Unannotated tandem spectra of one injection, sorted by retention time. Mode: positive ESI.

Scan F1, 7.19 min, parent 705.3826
{99.1173, 136}
{111.0792, 117}
{113.0616, 107}
{155.0639, 84}
{162.1030, 101}
{177.1175, 102}
{184.0746, 79}
{188.1103, 127}
{207.0520, 155}
{227.1333, 95}
{229.1005, 97}
{251.1604, 85}
{263.1478, 85}
{263.2289, 95}
{283.1806, 164}
{303.0081, 101}
{311.2905, 183}
{329.2026, 120}
{355.3249, 93}
{378.3382, 83}
{398.6555, 98}
{427.2590, 103}
{457.2878, 81}
{459.1312, 98}
{489.3024, 112}
{561.4847, 187}
{563.4911, 94}
{577.3412, 85}
{591.9616, 107}
{621.8437, 186}
{638.3899, 83}
{640.3661, 81}
{651.5781, 81}
{689.2338, 92}
{702.0810, 156}
{705.3898, 1000}

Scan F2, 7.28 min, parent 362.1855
{140.1318, 506}
{162.0987, 461}
{167.9918, 286}
{179.1071, 454}
{185.0126, 714}
{186.0118, 422}
{236.2010, 649}
{281.0685, 428}
{285.0953, 643}
{302.1962, 383}
{303.1068, 798}
{312.1397, 1000}
{317.1772, 513}
{336.2970, 201}
{344.0041, 279}
{360.2320, 558}
{360.2648, 370}

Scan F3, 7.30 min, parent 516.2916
{105.0294, 118}
{105.0682, 303}
{106.0640, 44}
{113.0472, 63}
{123.0283, 42}
{132.0478, 30}
{161.0776, 32}
{164.8655, 40}
{173.0831, 43}
{175.1213, 59}
{176.0781, 63}
{177.1143, 69}
{188.1001, 50}
{215.0703, 55}
{221.0824, 47}
{225.0811, 46}
{225.1185, 38}
{229.1797, 60}
{255.1474, 51}
{278.1101, 44}
{283.2805, 71}
{311.2958, 47}
{329.1385, 164}
{330.1476, 69}
{330.2428, 61}
{331.1515, 83}
{406.4275, 38}
{407.1048, 42}
{434.2130, 1000}
{434.3086, 53}
{435.2116, 515}
{435.3620, 41}
{444.1341, 30}
{467.4379, 57}
{514.2025, 65}
{516.2878, 490}

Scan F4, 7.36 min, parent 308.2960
{95.0729, 99}
{95.0880, 46}
{97.0623, 57}
{113.9773, 246}
{114.0064, 59}
{128.0725, 69}
{135.1146, 67}
{139.9646, 68}
{159.0803, 48}
{166.9778, 49}
{167.9933, 1000}
{168.9782, 52}
{169.9471, 37}
{169.9916, 55}
{191.1848, 59}
{197.1076, 65}
{215.0749, 77}
{217.1894, 47}
{250.9729, 49}
{254.8697, 21}
{270.1729, 41}
{272.8666, 41}
{285.1087, 26}
{306.2518, 60}
{308.2959, 156}

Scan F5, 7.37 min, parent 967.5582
{133.0895, 21}
{164.9954, 15}
{189.0610, 16}
{190.0686, 27}
{220.9860, 13}
{226.0773, 20}
{235.1049, 21}
{284.7503, 13}
{288.1988, 18}
{300.1152, 19}
{467.0517, 19}
{467.1466, 17}
{477.2187, 16}
{499.2798, 17}
{503.0764, 16}
{509.1876, 16}
{522.4059, 14}
{552.8139, 18}
{571.2861, 16}
{575.5261, 14}
{592.3173, 15}
{597.4914, 19}
{639.3227, 21}
{703.5978, 14}
{710.6635, 16}
{727.3887, 17}
{736.5391, 14}
{780.5654, 13}
{781.5571, 16}
{792.3643, 18}
{821.9302, 14}
{828.4908, 20}
{882.9209, 15}
{938.5703, 14}
{964.5943, 14}
{967.5542, 1000}

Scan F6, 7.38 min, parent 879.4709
{95.0836, 18}
{129.0578, 22}
{137.1298, 26}
{154.1290, 23}
{184.0671, 34}
{190.9967, 16}
{221.2199, 17}
{239.1427, 24}
{245.1104, 16}
{283.0230, 59}
{293.2150, 15}
{296.1874, 17}
{301.6827, 15}
{304.0466, 16}
{311.1483, 21}
{336.2575, 18}
{359.2510, 31}
{451.2621, 35}
{455.3347, 24}
{474.3245, 15}
{478.2668, 17}
{485.2596, 22}
{502.2533, 18}
{571.2965, 29}
{575.5112, 19}
{599.5028, 20}
{601.5057, 20}
{628.5458, 18}
{630.3510, 18}
{652.3562, 19}
{780.5508, 22}
{820.4411, 15}
{858.4564, 15}
{858.5030, 19}
{877.4396, 15}
{879.4754, 1000}

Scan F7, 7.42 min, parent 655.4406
{97.0539, 51}
{115.0901, 41}
{147.0986, 70}
{155.0908, 53}
{157.0906, 55}
{161.0528, 70}
{163.0788, 69}
{257.2187, 34}
{317.2257, 63}
{322.2374, 40}
{328.7250, 36}
{342.0715, 28}
{355.2211, 30}
{371.2462, 41}
{379.1112, 49}
{383.2790, 68}
{392.3151, 48}
{397.1220, 33}
{466.2339, 33}
{485.3746, 68}
{515.3759, 55}
{541.1797, 165}
{542.1724, 41}
{549.3000, 25}
{570.4300, 41}
{573.2333, 40}
{596.4066, 35}
{597.2684, 55}
{598.2219, 32}
{599.2271, 53}
{621.1279, 42}
{637.2037, 64}
{652.3898, 63}
{653.2310, 53}
{653.3340, 51}
{655.4382, 1000}

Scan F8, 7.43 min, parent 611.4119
{123.0066, 28}
{149.1317, 22}
{151.1494, 32}
{155.0831, 23}
{170.0927, 27}
{177.1680, 24}
{190.8521, 33}
{197.0882, 18}
{224.1743, 26}
{251.1402, 28}
{259.2432, 61}
{283.2676, 59}
{307.2065, 18}
{311.3036, 23}
{313.0136, 19}
{323.2011, 21}
{327.2211, 15}
{331.1774, 20}
{332.1703, 21}
{341.1536, 22}
{359.0635, 16}
{388.2084, 22}
{397.2466, 21}
{413.2223, 23}
{458.8766, 18}
{473.2650, 18}
{529.3764, 23}
{533.2589, 19}
{544.3630, 17}
{548.3768, 21}
{588.9373, 18}
{590.2297, 27}
{608.3646, 20}
{608.5295, 14}
{609.1198, 15}
{611.4142, 1000}

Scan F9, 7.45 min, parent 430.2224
{124.0217, 382}
{129.0107, 299}
{159.0770, 183}
{161.1072, 322}
{164.9862, 319}
{179.1161, 223}
{191.1453, 575}
{209.0903, 189}
{220.0093, 379}
{224.0996, 169}
{235.2445, 276}
{246.9985, 531}
{247.9978, 236}
{261.1926, 183}
{288.0497, 176}
{291.1595, 173}
{294.1721, 236}
{329.0805, 359}
{330.0813, 365}
{333.2770, 169}
{344.2017, 166}
{346.1091, 213}
{383.8041, 269}
{384.2495, 206}
{389.2129, 123}
{397.2976, 259}
{414.2061, 96}
{427.3092, 106}
{430.2206, 1000}

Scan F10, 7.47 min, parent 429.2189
{105.0712, 172}
{133.1027, 85}
{141.0966, 41}
{159.1173, 50}
{161.0213, 52}
{169.9886, 70}
{175.0771, 66}
{179.1183, 59}
{179.9978, 57}
{184.0766, 63}
{191.0264, 59}
{193.0783, 103}
{194.0730, 74}
{199.0350, 51}
{211.0857, 71}
{219.0027, 43}
{223.0901, 66}
{224.1137, 50}
{231.1718, 56}
{232.1004, 46}
{245.1571, 55}
{254.1535, 50}
{258.0929, 68}
{299.0945, 46}
{302.8647, 59}
{316.2559, 45}
{335.2760, 63}
{341.1371, 70}
{341.2083, 49}
{345.1108, 50}
{359.0988, 46}
{367.2857, 58}
{398.2240, 79}
{413.0721, 49}
{427.2931, 46}
{429.2162, 1000}

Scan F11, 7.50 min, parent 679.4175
{112.0870, 14}
{116.0733, 11}
{117.0898, 18}
{140.0618, 13}
{161.0759, 16}
{182.0031, 14}
{184.0760, 16}
{185.1160, 13}
{199.1278, 12}
{219.1788, 28}
{233.1538, 11}
{267.1340, 14}
{295.2504, 12}
{301.1836, 13}
{331.1709, 11}
{337.1727, 11}
{349.2059, 13}
{363.2891, 12}
{371.2308, 13}
{372.2828, 11}
{392.2931, 12}
{413.2026, 10}
{429.2214, 20}
{479.3406, 12}
{490.4280, 11}
{523.4671, 18}
{526.3327, 10}
{563.2917, 14}
{581.4595, 10}
{621.3669, 11}
{643.8689, 13}
{675.2838, 11}
{676.4308, 12}
{677.3563, 11}
{677.6578, 16}
{679.4168, 1000}

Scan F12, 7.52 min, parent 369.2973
{165.0732, 148}
{191.1366, 88}
{192.1441, 152}
{219.1182, 105}
{225.1643, 155}
{283.2515, 131}
{287.1705, 92}
{289.0914, 127}
{308.1534, 124}
{310.3492, 69}
{316.2076, 252}
{327.2418, 116}
{350.3423, 120}
{356.0705, 84}
{367.2771, 54}
{369.2978, 1000}

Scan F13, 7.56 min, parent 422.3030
{105.0637, 386}
{106.0750, 347}
{110.1005, 235}
{123.1173, 285}
{125.0012, 263}
{147.1029, 253}
{156.1327, 281}
{171.1427, 606}
{172.1525, 292}
{220.1919, 199}
{223.1506, 311}
{225.0851, 220}
{251.1407, 823}
{267.1092, 170}
{272.1522, 260}
{279.2072, 253}
{282.2747, 437}
{322.2151, 137}
{325.2755, 108}
{327.1744, 1000}
{328.1615, 152}
{361.9897, 245}
{363.2174, 357}
{374.2087, 130}
{383.1398, 300}
{404.3011, 422}
{415.2507, 184}
{420.2316, 206}

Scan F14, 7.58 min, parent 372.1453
{113.0782, 22}
{119.0521, 27}
{121.0703, 30}
{121.1061, 22}
{122.1008, 32}
{131.0843, 30}
{135.0783, 31}
{149.0957, 24}
{165.9732, 23}
{166.9892, 31}
{167.9997, 55}
{191.1124, 21}
{191.1444, 170}
{206.1649, 20}
{207.1008, 23}
{233.1836, 23}
{259.1301, 27}
{260.0209, 364}
{260.0825, 30}
{260.9969, 36}
{261.0230, 32}
{262.0134, 45}
{268.0741, 22}
{278.1866, 30}
{300.0881, 36}
{316.0826, 1000}
{317.0867, 159}
{317.1578, 28}
{318.0812, 96}
{372.1406, 644}

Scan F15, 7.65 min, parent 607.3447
{124.0891, 41}
{141.0945, 36}
{162.0815, 38}
{173.0829, 36}
{174.0975, 27}
{184.0702, 42}
{210.1458, 26}
{271.1068, 18}
{294.9962, 24}
{326.9082, 35}
{329.2512, 25}
{335.1870, 21}
{337.1927, 44}
{343.1529, 18}
{345.1705, 20}
{354.2213, 30}
{355.2401, 22}
{379.1766, 105}
{380.1774, 44}
{385.9116, 28}
{393.4095, 24}
{399.1575, 36}
{413.2215, 24}
{414.2248, 29}
{416.2466, 25}
{435.1996, 59}
{496.4074, 24}
{526.3821, 26}
{544.3766, 14}
{549.3210, 19}
{553.3367, 36}
{568.3835, 15}
{596.1440, 14}
{604.5999, 17}
{605.5421, 21}
{607.3422, 1000}

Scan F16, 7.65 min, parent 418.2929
{105.0678, 228}
{117.0687, 135}
{119.0450, 89}
{123.1167, 97}
{169.0898, 63}
{170.1345, 44}
{171.1402, 106}
{178.1211, 72}
{180.1301, 36}
{197.1006, 152}
{199.9626, 132}
{226.0567, 77}
{233.0916, 59}
{239.1382, 76}
{253.1606, 83}
{260.0168, 35}
{280.0723, 87}
{286.0336, 67}
{306.1618, 321}
{307.1622, 62}
{316.0713, 29}
{317.0594, 71}
{342.1004, 66}
{364.0824, 169}
{415.4160, 39}
{418.2908, 1000}

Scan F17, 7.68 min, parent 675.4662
{133.1003, 49}
{159.1106, 21}
{160.0563, 24}
{169.1132, 26}
{173.0208, 22}
{179.1799, 26}
{180.1051, 22}
{208.1316, 27}
{233.2284, 21}
{239.0477, 35}
{243.2480, 30}
{283.2668, 32}
{284.2693, 65}
{288.1628, 45}
{294.1751, 26}
{296.0070, 33}
{306.1736, 25}
{327.2473, 29}
{337.0302, 24}
{370.1735, 22}
{371.1340, 23}
{404.1834, 27}
{407.1267, 22}
{421.3142, 27}
{469.1059, 25}
{525.1747, 28}
{550.8087, 28}
{556.3690, 32}
{575.5273, 22}
{576.5067, 43}
{581.2447, 96}
{624.4409, 26}
{637.3009, 88}
{638.3077, 47}
{673.5623, 36}
{675.4658, 1000}

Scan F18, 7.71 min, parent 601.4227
{117.0933, 371}
{139.0477, 326}
{139.1066, 269}
{169.0176, 337}
{175.1302, 458}
{186.1173, 288}
{187.1304, 470}
{196.1451, 352}
{233.1841, 511}
{239.0932, 633}
{278.0798, 379}
{290.2081, 284}
{317.1400, 345}
{325.2099, 292}
{346.2584, 303}
{371.2458, 341}
{387.2376, 326}
{389.2518, 1000}
{392.1544, 333}
{396.2122, 511}
{437.2191, 333}
{447.2772, 610}
{448.3003, 409}
{501.2992, 367}
{505.3257, 822}
{506.3345, 318}
{521.4062, 451}
{539.2792, 284}
{543.3501, 413}
{543.3865, 659}
{544.3842, 322}
{546.3925, 273}
{559.3157, 405}
{563.3761, 492}
{564.3805, 413}
{599.3954, 489}

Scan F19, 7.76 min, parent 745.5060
{123.1195, 25}
{125.0008, 25}
{135.1176, 27}
{145.0590, 20}
{148.0167, 19}
{165.0431, 23}
{173.1336, 20}
{184.0745, 164}
{199.1484, 22}
{238.1797, 23}
{241.1938, 19}
{250.1749, 20}
{263.2335, 24}
{292.2245, 19}
{308.2831, 20}
{309.2814, 28}
{310.2832, 30}
{311.2936, 24}
{338.2728, 21}
{391.2799, 20}
{436.1761, 51}
{447.2662, 23}
{557.1909, 23}
{576.4535, 19}
{585.3396, 26}
{603.5373, 61}
{604.5391, 50}
{605.5521, 63}
{606.5433, 50}
{621.3412, 18}
{691.3114, 21}
{691.3492, 21}
{696.6715, 18}
{743.3958, 20}
{743.4461, 18}
{745.5104, 1000}

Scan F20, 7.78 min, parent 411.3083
{139.0728, 63}
{151.0827, 37}
{155.9460, 51}
{161.0904, 57}
{167.0711, 70}
{167.9931, 193}
{173.1295, 63}
{175.1113, 49}
{176.9870, 51}
{185.1218, 49}
{187.1482, 66}
{201.1244, 51}
{245.1533, 65}
{264.1304, 47}
{281.1049, 62}
{292.2103, 52}
{306.1878, 54}
{327.3041, 34}
{342.2108, 81}
{353.9984, 41}
{356.0693, 50}
{383.1882, 35}
{407.2157, 34}
{411.3073, 1000}

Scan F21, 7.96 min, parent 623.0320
{289.9420, 72}
{291.9378, 65}
{331.9544, 92}
{351.9592, 49}
{393.9704, 224}
{413.9795, 81}
{415.9714, 123}
{455.9883, 160}
{457.9875, 38}
{475.9937, 229}
{477.9897, 316}
{539.9367, 40}
{540.0050, 913}
{541.0092, 105}
{558.0180, 271}
{559.0162, 45}
{623.0315, 1000}

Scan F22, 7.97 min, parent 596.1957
{95.0485, 29}
{135.0775, 30}
{166.9302, 43}
{166.9735, 29}
{167.9899, 35}
{175.1113, 86}
{187.1099, 31}
{191.1431, 734}
{192.1422, 89}
{200.1071, 30}
{215.1409, 43}
{225.0896, 49}
{225.9984, 34}
{233.1177, 31}
{247.0791, 33}
{291.1553, 36}
{324.2174, 44}
{337.2120, 37}
{338.2283, 63}
{363.2119, 42}
{383.2163, 56}
{384.2250, 38}
{391.0275, 28}
{406.0626, 94}
{412.2441, 29}
{436.2802, 30}
{446.0893, 293}
{447.1122, 64}
{448.3227, 28}
{451.3038, 32}
{484.0609, 31}
{485.0742, 38}
{540.1313, 252}
{541.1349, 71}
{542.1415, 42}
{596.1954, 1000}

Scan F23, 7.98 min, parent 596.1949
{105.0681, 107}
{136.0221, 81}
{147.1188, 88}
{175.1151, 65}
{177.0915, 88}
{191.1016, 64}
{191.1431, 867}
{192.1453, 223}
{193.1047, 66}
{201.0585, 65}
{205.1519, 63}
{215.0837, 60}
{217.1188, 60}
{229.1572, 66}
{231.1392, 60}
{243.1137, 62}
{244.1077, 64}
{249.1485, 61}
{265.1567, 98}
{267.2529, 61}
{269.1447, 152}
{294.1856, 78}
{297.2855, 94}
{311.1676, 60}
{313.1290, 83}
{323.1625, 71}
{383.1700, 70}
{383.2339, 150}
{406.0606, 61}
{446.0912, 256}
{447.0889, 96}
{448.0909, 59}
{540.1329, 275}
{541.1367, 90}
{574.7999, 72}
{596.1963, 1000}

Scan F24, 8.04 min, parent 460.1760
{101.0696, 113}
{105.0770, 138}
{129.0651, 94}
{150.0328, 87}
{150.9772, 78}
{166.0717, 97}
{167.0753, 80}
{167.9966, 110}
{169.0843, 92}
{171.1160, 75}
{175.1447, 110}
{179.0466, 83}
{180.0109, 71}
{194.1104, 113}
{209.1362, 197}
{210.1330, 97}
{222.1044, 169}
{235.1885, 83}
{236.1566, 89}
{237.1251, 1000}
{238.1021, 103}
{238.1290, 359}
{275.2332, 159}
{293.1902, 325}
{294.2164, 83}
{301.0590, 89}
{329.1939, 105}
{331.3107, 97}
{332.2854, 93}
{332.3808, 69}
{356.1067, 413}
{358.0970, 91}
{359.3248, 83}
{361.3315, 70}
{403.0746, 91}
{458.4459, 85}

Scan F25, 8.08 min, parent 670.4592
{117.0920, 106}
{123.0147, 76}
{138.0542, 51}
{175.1218, 55}
{233.1742, 50}
{239.2503, 60}
{255.1514, 45}
{261.2313, 49}
{265.1516, 50}
{279.2324, 45}
{290.9536, 38}
{319.1583, 41}
{331.0946, 61}
{363.2487, 108}
{373.7179, 71}
{383.9312, 44}
{391.2701, 65}
{420.3464, 58}
{429.2780, 55}
{473.2818, 53}
{502.2950, 53}
{506.3193, 53}
{563.3727, 90}
{569.4351, 40}
{573.4744, 98}
{575.5038, 94}
{576.5244, 43}
{576.5765, 40}
{577.9721, 42}
{618.6682, 39}
{622.0427, 107}
{623.3425, 55}
{640.4141, 52}
{644.4279, 47}
{668.5662, 64}
{670.4513, 1000}

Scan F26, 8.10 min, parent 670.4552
{123.1134, 70}
{126.0487, 52}
{133.0870, 58}
{210.1766, 94}
{221.0962, 67}
{224.1039, 58}
{226.1016, 57}
{249.0593, 48}
{271.2569, 52}
{298.1962, 62}
{309.1698, 47}
{310.2552, 57}
{310.3086, 47}
{332.3207, 53}
{363.1707, 54}
{420.3178, 57}
{463.3307, 58}
{502.2780, 49}
{505.3211, 98}
{505.3546, 57}
{508.3140, 64}
{568.3735, 53}
{571.4608, 54}
{573.4597, 56}
{573.4903, 57}
{574.4840, 76}
{575.4941, 147}
{576.5030, 83}
{585.4837, 103}
{607.1816, 64}
{621.4226, 88}
{622.0334, 95}
{623.0245, 82}
{641.3297, 57}
{663.4564, 54}
{670.4501, 1000}

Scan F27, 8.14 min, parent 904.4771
{104.1110, 54}
{120.9664, 34}
{164.0136, 45}
{257.9516, 38}
{269.0056, 37}
{279.2362, 33}
{288.9822, 32}
{305.9825, 1000}
{306.9814, 129}
{313.0808, 38}
{317.0375, 30}
{379.1603, 38}
{399.1278, 31}
{449.0801, 34}
{465.2397, 31}
{475.1337, 30}
{476.1737, 33}
{482.2533, 59}
{483.2403, 47}
{502.3227, 38}
{512.1572, 35}
{523.5261, 47}
{549.1661, 63}
{551.2145, 47}
{603.5212, 36}
{639.4413, 30}
{738.5224, 46}
{776.3357, 35}
{784.3557, 30}
{789.4596, 32}
{806.3659, 30}
{820.7025, 32}
{821.5343, 39}
{843.5109, 34}
{883.4785, 33}
{904.4793, 309}

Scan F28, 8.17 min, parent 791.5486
{104.1091, 34}
{122.0632, 44}
{136.0791, 33}
{146.9799, 69}
{154.1335, 30}
{164.0042, 30}
{184.0750, 536}
{184.1840, 36}
{185.0763, 147}
{186.0853, 65}
{188.0847, 27}
{194.0224, 26}
{208.1807, 38}
{220.0361, 50}
{311.2906, 38}
{312.2966, 68}
{337.1638, 34}
{343.0389, 28}
{346.0452, 28}
{430.2703, 28}
{432.2567, 33}
{439.1368, 30}
{440.2250, 23}
{449.1888, 29}
{522.7520, 32}
{524.3672, 27}
{529.4271, 25}
{575.5087, 38}
{590.4973, 24}
{597.2612, 36}
{617.3205, 31}
{621.4706, 53}
{782.5954, 29}
{789.2640, 28}
{789.4726, 37}
{791.5527, 1000}

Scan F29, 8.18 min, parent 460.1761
{105.0712, 23}
{129.0733, 23}
{130.0790, 26}
{145.1011, 27}
{161.0962, 22}
{162.1340, 20}
{167.9983, 32}
{169.0040, 47}
{175.1184, 28}
{181.0652, 44}
{189.1268, 479}
{190.1308, 82}
{197.0966, 35}
{197.1274, 22}
{208.0906, 26}
{209.1376, 37}
{223.1129, 20}
{236.1125, 20}
{237.1288, 1000}
{238.1324, 214}
{293.2007, 28}
{300.0687, 23}
{302.0522, 22}
{325.1672, 21}
{348.0536, 28}
{404.1156, 342}
{405.1130, 62}
{406.1053, 53}
{460.1812, 213}

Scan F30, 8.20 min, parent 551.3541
{121.0694, 89}
{139.0747, 57}
{140.0751, 81}
{141.0907, 61}
{167.0700, 293}
{167.9986, 53}
{168.0613, 66}
{179.0260, 72}
{185.0865, 579}
{193.1276, 65}
{207.0663, 71}
{211.0946, 118}
{220.0128, 56}
{263.1125, 88}
{266.1558, 67}
{293.1538, 59}
{298.3506, 71}
{309.1599, 77}
{333.2347, 63}
{339.2195, 73}
{379.2113, 192}
{395.2170, 79}
{401.2097, 55}
{411.1739, 52}
{423.3700, 55}
{424.2666, 60}
{439.2393, 124}
{450.3262, 52}
{453.1910, 77}
{491.3259, 191}
{491.3435, 237}
{492.3312, 57}
{493.3397, 53}
{548.3719, 79}
{549.3519, 58}
{551.3494, 1000}

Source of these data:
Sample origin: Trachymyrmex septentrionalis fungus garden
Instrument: maXis
Material: fungus garden
Extract: dichloromethane-methanol 2:1
Latitude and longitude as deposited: 34.58 N, 78.45 W
Method: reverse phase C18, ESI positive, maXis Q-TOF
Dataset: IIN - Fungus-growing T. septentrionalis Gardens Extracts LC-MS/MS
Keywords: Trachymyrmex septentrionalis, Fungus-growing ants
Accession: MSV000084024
